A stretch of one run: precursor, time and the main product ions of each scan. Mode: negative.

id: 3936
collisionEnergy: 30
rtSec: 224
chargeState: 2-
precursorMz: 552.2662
masses: [131.0348, 161.0452, 471.2409, 471.7426, 552.2689, 811.4467, 812.4495, 925.4780, 943.4876, 944.4913, 945.4921]
heights: [48, 87, 168, 80, 119, 153, 59, 56, 999, 461, 31]

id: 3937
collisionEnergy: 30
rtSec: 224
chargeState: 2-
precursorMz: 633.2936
masses: [202.1083, 529.2661, 544.2695, 544.7716, 610.2893, 610.7943, 633.2984, 957.5067, 958.5062, 1059.5358, 1060.5414, 1105.5442, 1221.5935, 1222.5848]
heights: [331, 270, 872, 385, 361, 173, 214, 483, 182, 999, 491, 162, 409, 244]

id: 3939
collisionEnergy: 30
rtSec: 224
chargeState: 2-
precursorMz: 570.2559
masses: [122.8415, 241.0938, 1105.5413, 1106.5438, 1107.5409]
heights: [40, 33, 999, 536, 45]

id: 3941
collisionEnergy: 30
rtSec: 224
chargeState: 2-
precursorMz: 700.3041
masses: [145.5168, 221.0668, 552.2678, 552.7695, 633.2937, 633.7933, 973.4958, 1105.5359, 1106.5374, 1249.5785, 1250.5920, 1309.6036, 1310.6069, 1311.6031]
heights: [42, 40, 70, 46, 134, 77, 50, 96, 50, 97, 53, 999, 617, 91]

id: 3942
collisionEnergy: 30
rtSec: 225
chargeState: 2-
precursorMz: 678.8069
masses: [145.7396, 221.0667, 553.2714, 634.2956, 974.5047, 1106.5483, 1107.5482, 1250.5889, 1251.5905, 1293.6001, 1310.6068, 1311.6107, 1312.6116, 1313.6156]
heights: [42, 77, 45, 81, 48, 57, 71, 47, 103, 42, 352, 999, 336, 84]

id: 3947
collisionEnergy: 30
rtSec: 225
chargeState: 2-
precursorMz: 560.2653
masses: [131.0345, 161.0452, 456.2354, 456.7368, 537.2619, 537.7628, 781.4348, 782.4383, 895.4670, 913.4774, 914.4811, 915.4884, 1075.5291, 1076.5311]
heights: [41, 117, 230, 119, 353, 196, 97, 38, 53, 999, 459, 40, 254, 131]

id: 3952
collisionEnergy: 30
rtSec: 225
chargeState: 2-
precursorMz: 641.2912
masses: [154.0616, 221.0658, 486.2497, 552.2672, 552.7681, 553.2716, 618.2903, 973.4998, 974.5029, 1075.5310, 1237.5864, 1238.5844]
heights: [32, 33, 38, 999, 498, 53, 72, 533, 231, 50, 248, 174]

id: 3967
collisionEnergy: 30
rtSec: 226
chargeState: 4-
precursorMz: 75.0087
masses: [72.9930, 75.0087, 227.3117]
heights: [14, 999, 11]

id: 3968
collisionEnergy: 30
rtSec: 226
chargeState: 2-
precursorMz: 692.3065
masses: [143.7398, 331.1407, 361.1515, 544.2679, 625.2961, 625.7968, 675.2412, 957.5049, 1089.5488, 1233.5847, 1234.6082, 1293.6095, 1294.6154, 1295.6233]
heights: [46, 57, 49, 85, 138, 104, 68, 73, 82, 141, 59, 999, 616, 63]

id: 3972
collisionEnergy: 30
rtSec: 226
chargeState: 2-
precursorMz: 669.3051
masses: [363.1802, 544.2690, 544.7695, 625.2956, 625.7962, 957.5054, 958.5043, 1089.5496, 1090.5498, 1233.5883, 1234.5903, 1293.6099, 1294.6132, 1295.6182]
heights: [48, 114, 49, 142, 69, 124, 56, 155, 93, 189, 100, 999, 667, 96]

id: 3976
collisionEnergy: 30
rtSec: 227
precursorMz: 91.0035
masses: [44.9981]
heights: [999]

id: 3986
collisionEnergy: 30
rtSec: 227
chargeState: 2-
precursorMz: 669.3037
masses: [544.2694, 544.7704, 625.2955, 625.7975, 957.5043, 958.5076, 1071.5372, 1089.5465, 1090.5485, 1233.5901, 1234.5895, 1293.6093, 1294.6127, 1295.6141]
heights: [230, 119, 260, 173, 302, 128, 102, 335, 171, 355, 228, 999, 666, 94]

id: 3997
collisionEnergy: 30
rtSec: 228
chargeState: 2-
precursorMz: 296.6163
masses: [74.0246, 79.9572, 80.9652, 96.9601, 139.0514, 168.4911, 227.3109, 235.1333, 252.1352, 296.6161, 375.8011, 496.2735, 512.2651]
heights: [21, 16, 24, 34, 5, 5, 7, 8, 10, 999, 6, 29, 10]

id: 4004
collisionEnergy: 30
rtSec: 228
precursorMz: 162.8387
masses: [59.0138, 79.9570, 91.0552, 119.0503, 162.8387]
heights: [11, 21, 98, 43, 999]

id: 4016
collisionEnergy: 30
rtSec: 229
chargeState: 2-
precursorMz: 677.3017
masses: [161.0453, 552.2667, 552.7681, 633.2930, 633.7949, 973.4982, 974.5037, 1087.5297, 1105.5411, 1106.5431, 1249.5826, 1250.5826, 1309.6047, 1310.6064]
heights: [129, 773, 410, 850, 485, 558, 258, 180, 999, 509, 454, 285, 433, 274]

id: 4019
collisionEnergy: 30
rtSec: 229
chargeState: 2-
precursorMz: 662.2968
masses: [152.9948, 171.0058, 537.2597, 617.2993, 618.2865, 618.7872, 943.4846, 944.4957, 1075.5314, 1076.5372, 1219.5703, 1220.5592, 1279.5947, 1280.5969]
heights: [262, 359, 292, 285, 551, 286, 322, 197, 446, 295, 542, 286, 999, 590]

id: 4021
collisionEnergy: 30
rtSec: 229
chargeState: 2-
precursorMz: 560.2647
masses: [131.0348, 471.2408, 471.7425, 472.2442, 537.2629, 811.4471, 812.4496, 1075.5309, 1076.5327]
heights: [161, 999, 499, 32, 34, 457, 186, 395, 220]

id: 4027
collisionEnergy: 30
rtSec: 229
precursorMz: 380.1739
masses: [61.9883, 80.9649, 124.0072, 160.8418, 162.8391, 252.0533, 335.1867, 362.2044, 363.1792, 380.1733]
heights: [15, 9, 22, 15, 10, 14, 11, 7, 5, 999]

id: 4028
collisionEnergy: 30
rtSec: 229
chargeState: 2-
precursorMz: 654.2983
masses: [529.2682, 552.2650, 610.2882, 610.7930, 927.4963, 973.4991, 1059.5387, 1060.5435, 1105.5443, 1106.5396, 1203.5837, 1204.5785, 1263.6002, 1264.6006]
heights: [125, 92, 216, 115, 202, 115, 199, 113, 179, 89, 246, 176, 999, 639]

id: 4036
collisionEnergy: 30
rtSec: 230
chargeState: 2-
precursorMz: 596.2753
masses: [127.5098, 471.2401, 552.2672, 552.7682, 811.4466, 925.4782, 943.4891, 944.4912, 1087.5303, 1088.5343, 1147.5511, 1148.5543, 1149.5555]
heights: [44, 44, 69, 36, 62, 38, 75, 33, 101, 56, 999, 571, 34]

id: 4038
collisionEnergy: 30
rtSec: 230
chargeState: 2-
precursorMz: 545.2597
masses: [131.0348, 456.2353, 456.7370, 522.2545, 545.2600, 781.4364, 782.4427, 1045.5195, 1046.5233]
heights: [147, 999, 390, 36, 387, 402, 162, 419, 195]

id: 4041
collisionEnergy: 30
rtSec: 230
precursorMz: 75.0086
masses: [72.9930, 75.0086]
heights: [13, 999]

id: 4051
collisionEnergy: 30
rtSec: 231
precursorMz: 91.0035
masses: [44.9981]
heights: [999]

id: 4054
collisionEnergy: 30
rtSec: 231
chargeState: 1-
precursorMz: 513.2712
masses: [56.9195, 57.0312, 113.0243, 337.2023, 513.2710]
heights: [6, 40, 9, 10, 999]

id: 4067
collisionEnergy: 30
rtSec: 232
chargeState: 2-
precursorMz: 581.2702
masses: [124.1751, 456.2354, 537.2625, 781.4385, 913.4754, 914.4705, 1057.5214, 1058.5231, 1075.5212, 1117.5409, 1118.5442, 1119.5504]
heights: [41, 68, 72, 48, 76, 35, 115, 68, 41, 999, 594, 47]

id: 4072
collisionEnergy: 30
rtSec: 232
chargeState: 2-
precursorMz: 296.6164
masses: [79.9574, 80.9652, 96.9600, 163.0611, 296.6162, 496.2731, 497.2747, 512.2627]
heights: [6, 11, 34, 6, 999, 31, 8, 6]

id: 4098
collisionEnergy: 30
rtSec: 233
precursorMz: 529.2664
masses: [58.9209, 80.9650, 124.0070, 154.0621, 166.0184, 370.3659, 374.1643, 447.2662, 448.2806, 483.3291, 529.2646]
heights: [61, 14, 9, 21, 6, 5, 5, 8, 18, 23, 999]

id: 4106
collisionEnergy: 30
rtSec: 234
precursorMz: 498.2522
masses: [498.0562, 498.2506, 498.4016, 498.4434]
heights: [6, 999, 5, 6]

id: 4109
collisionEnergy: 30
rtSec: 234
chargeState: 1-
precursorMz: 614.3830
masses: [80.9654, 96.9599, 568.2003, 614.3837]
heights: [7, 7, 11, 999]

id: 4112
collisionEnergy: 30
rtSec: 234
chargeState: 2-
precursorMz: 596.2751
masses: [161.0454, 471.2410, 471.7431, 552.2679, 552.7684, 811.4452, 812.4553, 925.4692, 943.4893, 944.4900, 1087.5298, 1088.5309, 1147.5557, 1148.5558]
heights: [136, 599, 254, 806, 422, 480, 159, 160, 999, 474, 599, 274, 720, 383]

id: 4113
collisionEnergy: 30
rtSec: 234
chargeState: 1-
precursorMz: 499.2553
masses: [55.4738, 499.2552]
heights: [41, 999]

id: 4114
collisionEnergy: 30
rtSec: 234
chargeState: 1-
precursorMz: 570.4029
masses: [61.9884, 78.9594, 80.9653, 241.0111, 391.1876, 535.3754]
heights: [85, 162, 235, 229, 999, 150]

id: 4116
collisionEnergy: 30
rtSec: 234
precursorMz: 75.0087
masses: [72.9930, 75.0086]
heights: [14, 999]

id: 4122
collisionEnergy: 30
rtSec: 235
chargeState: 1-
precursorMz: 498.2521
masses: [61.9883, 80.9654, 96.9595, 187.1072, 353.1522, 461.3993]
heights: [255, 197, 148, 169, 999, 117]

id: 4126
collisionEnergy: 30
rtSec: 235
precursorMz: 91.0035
masses: [44.9981]
heights: [999]

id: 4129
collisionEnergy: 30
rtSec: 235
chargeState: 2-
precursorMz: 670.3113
masses: [161.0459, 615.3013, 624.3067, 624.8074, 625.3075, 1069.5621, 1087.5646, 1088.5697, 1089.5684, 1249.6180, 1250.6250, 1294.5959]
heights: [49, 35, 999, 652, 78, 38, 447, 232, 31, 134, 122, 33]

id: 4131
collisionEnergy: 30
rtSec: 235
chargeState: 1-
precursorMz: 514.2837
masses: [166.0177, 514.2825]
heights: [5, 999]

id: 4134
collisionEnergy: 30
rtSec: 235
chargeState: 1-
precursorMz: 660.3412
masses: [78.9589, 152.9952, 171.0063, 433.2363, 660.3406]
heights: [7, 21, 25, 10, 999]

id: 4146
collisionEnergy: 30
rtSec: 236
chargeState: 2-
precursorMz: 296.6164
masses: [79.9571, 80.9652, 96.9600, 296.6161, 496.2733, 497.2760, 512.2667]
heights: [5, 11, 32, 999, 31, 7, 7]

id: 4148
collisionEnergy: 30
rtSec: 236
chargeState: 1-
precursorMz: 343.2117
masses: [61.9882, 80.9649, 135.0814, 136.0839, 171.1029, 172.1060, 201.1124, 209.1181, 250.1519, 290.1845, 308.1940, 326.2036, 327.2187, 343.2097]
heights: [294, 347, 388, 202, 783, 543, 377, 389, 268, 498, 197, 574, 213, 999]

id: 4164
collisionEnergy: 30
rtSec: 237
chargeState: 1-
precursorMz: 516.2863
masses: [515.2866, 516.0789, 516.2844, 516.4882]
heights: [105, 5, 999, 7]

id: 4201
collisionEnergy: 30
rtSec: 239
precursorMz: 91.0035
masses: [44.9981]
heights: [999]

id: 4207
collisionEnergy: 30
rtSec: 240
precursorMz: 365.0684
masses: [79.9571, 96.9600, 125.8730, 160.8417, 241.1229, 283.0606, 285.0709, 285.1160]
heights: [54, 39, 94, 150, 48, 206, 138, 999]

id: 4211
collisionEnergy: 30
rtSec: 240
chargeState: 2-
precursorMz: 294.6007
masses: [79.9572, 96.9599, 294.6001, 296.1100, 492.2411, 493.2445, 494.2455]
heights: [51, 999, 56, 42, 906, 265, 105]

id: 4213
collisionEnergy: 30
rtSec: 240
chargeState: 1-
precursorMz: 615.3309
masses: [96.9599, 487.2348, 535.3738, 536.3767, 569.2065, 570.1990, 615.3308]
heights: [12, 18, 225, 12, 21, 10, 999]

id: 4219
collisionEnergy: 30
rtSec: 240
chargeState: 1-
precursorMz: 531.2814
masses: [59.0268, 59.0324, 61.9936, 80.9650, 154.0621, 448.2790, 449.2834, 531.2784]
heights: [5, 26, 5, 7, 6, 7, 49, 999]

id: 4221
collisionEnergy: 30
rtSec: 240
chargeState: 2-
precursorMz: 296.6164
masses: [79.9571, 80.9648, 96.9599, 98.9558, 129.0556, 296.6157, 493.2443, 494.2482, 495.2515, 496.2726, 497.2796, 512.2687]
heights: [8, 9, 47, 7, 6, 999, 6, 5, 13, 31, 9, 6]

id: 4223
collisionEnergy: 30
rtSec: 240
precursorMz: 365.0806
masses: [79.9574, 241.1291, 283.0611, 285.0722, 285.1209, 365.0777]
heights: [71, 31, 117, 43, 999, 807]

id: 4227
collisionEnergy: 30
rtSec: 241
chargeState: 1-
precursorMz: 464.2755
masses: [154.0619]
heights: [999]

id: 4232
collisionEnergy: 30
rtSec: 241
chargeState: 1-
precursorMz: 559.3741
masses: [79.9568, 80.9651, 82.9610, 96.9599, 101.0249, 128.0353, 321.3604, 472.3164, 505.1680, 513.2764, 513.3646]
heights: [161, 475, 355, 254, 177, 170, 167, 248, 180, 259, 999]

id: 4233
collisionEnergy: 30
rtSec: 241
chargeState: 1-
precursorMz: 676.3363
masses: [75.1500, 603.1700, 676.3353]
heights: [43, 5, 999]

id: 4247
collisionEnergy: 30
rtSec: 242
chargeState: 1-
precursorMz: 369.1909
masses: [57.0346, 59.0138, 71.0138, 83.0134, 85.0294, 87.0087, 95.0134, 103.0397, 113.0242, 115.0031, 129.0193, 157.0140, 175.0234, 369.1879]
heights: [73, 178, 556, 34, 734, 406, 43, 31, 999, 35, 119, 161, 36, 671]

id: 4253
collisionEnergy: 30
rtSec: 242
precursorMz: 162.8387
masses: [44.9980, 59.0137, 74.0326, 91.0551, 119.0501, 155.1254, 162.8388]
heights: [8, 12, 8, 20, 14, 5, 999]

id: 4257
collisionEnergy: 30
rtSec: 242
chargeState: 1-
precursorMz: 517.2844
masses: [425.2695, 455.2788, 473.2908, 517.2855]
heights: [6, 10, 10, 999]

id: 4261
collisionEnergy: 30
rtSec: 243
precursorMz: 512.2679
masses: [56.9196, 512.2668]
heights: [42, 999]

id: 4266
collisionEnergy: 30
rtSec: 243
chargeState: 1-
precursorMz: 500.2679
masses: [61.9883, 80.9650, 154.0621, 470.1729, 500.2676]
heights: [30, 14, 7, 6, 999]

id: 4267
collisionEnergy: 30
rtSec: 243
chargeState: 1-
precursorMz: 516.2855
masses: [79.0470, 80.9651, 105.0010, 111.0083, 386.2346, 393.0687, 405.1486, 425.2679, 455.2769, 473.2899, 516.2855]
heights: [14, 17, 11, 20, 13, 15, 12, 41, 43, 45, 999]

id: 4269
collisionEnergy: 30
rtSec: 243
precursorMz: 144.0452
masses: [100.9333, 144.0451]
heights: [17, 999]

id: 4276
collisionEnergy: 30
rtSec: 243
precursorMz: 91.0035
masses: [44.9981]
heights: [999]

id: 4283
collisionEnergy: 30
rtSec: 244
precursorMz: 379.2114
masses: [80.9651, 253.1342, 254.1376, 284.0333, 299.0560, 300.0589, 321.0428, 343.2116, 379.2117]
heights: [67, 526, 25, 21, 224, 18, 30, 46, 999]

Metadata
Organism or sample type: Mus musculus
Instrument: Thermo Orbitrap Exploris 120
Treatment: saline control (gavage)
Time: 8 weeks
Material: ileal contents
Dose: 0 mg/kg
Strain: C57BL/6J
Extract: 80% methanol-water
Data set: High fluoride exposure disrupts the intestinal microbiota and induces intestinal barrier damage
